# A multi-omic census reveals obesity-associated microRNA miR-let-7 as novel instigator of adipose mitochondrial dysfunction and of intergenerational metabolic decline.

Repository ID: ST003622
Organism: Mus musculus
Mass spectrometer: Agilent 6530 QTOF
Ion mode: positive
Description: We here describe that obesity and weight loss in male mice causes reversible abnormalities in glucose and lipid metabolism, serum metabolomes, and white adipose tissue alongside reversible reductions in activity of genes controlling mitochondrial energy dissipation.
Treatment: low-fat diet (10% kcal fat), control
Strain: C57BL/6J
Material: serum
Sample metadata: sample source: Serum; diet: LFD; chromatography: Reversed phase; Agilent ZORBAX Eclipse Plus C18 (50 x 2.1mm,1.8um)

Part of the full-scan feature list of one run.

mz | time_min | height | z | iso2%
342.371 | 6.11 | 2.0e3 | - | -
99.045 | 6.11 | 1.4e3 | - | -
137.095 | 6.11 | 1.2e3 | - | -
269.210 | 6.11 | 7.8e2 | - | -
664.306 | 6.11 | 2.9e3 | 1 | -
137.097 | 6.11 | 1.4e3 | - | -
341.360 | 6.11 | 1.1e3 | - | -
300.288 | 6.11 | 8.7e2 | - | -
685.245 | 6.11 | 7.4e2 | - | -
136.052 | 6.11 | 7.2e2 | - | -
95.086 | 6.11 | 7.0e2 | - | -
546.349 | 6.12 | 8.4e2 | - | -
309.200 | 6.12 | 7.4e2 | - | -
708.336 | 6.12 | 2.5e3 | 1 | 15
713.291 | 6.12 | 1.9e3 | 1 | -
391.285 | 6.13 | 2.4e3 | - | -
177.163 | 6.13 | 1.8e3 | - | -
735.276 | 6.13 | 1.4e3 | - | -
839.565 | 6.13 | 4.2e3 | 1 | -
195.174 | 6.13 | 3.2e3 | 1 | -
249.145 | 6.13 | 1.6e3 | - | -
209.153 | 6.13 | 1.3e3 | - | -
699.445 | 6.14 | 1.9e3 | - | -
752.362 | 6.14 | 1.6e3 | 1 | -
261.144 | 6.14 | 1.5e3 | - | -
581.305 | 6.14 | 4.0e3 | - | -
251.165 | 6.14 | 1.9e3 | - | -
364.122 | 6.14 | 1.7e3 | - | -
313.141 | 6.14 | 1.7e3 | - | -
757.319 | 6.14 | 1.1e3 | - | -
215.144 | 6.14 | 9.7e2 | - | -
779.298 | 6.14 | 9.0e2 | - | -
321.169 | 6.15 | 1.4e3 | - | -
235.167 | 6.15 | 1.4e3 | - | -
424.303 | 6.15 | 1.0e3 | - | -
118.086 | 6.16 | 1.2e3 | - | -
796.383 | 6.16 | 8.5e2 | - | -
342.372 | 6.17 | 3.1e3 | - | -
247.133 | 6.17 | 1.8e3 | - | -
89.507 | 6.17 | 1.1e3 | - | -
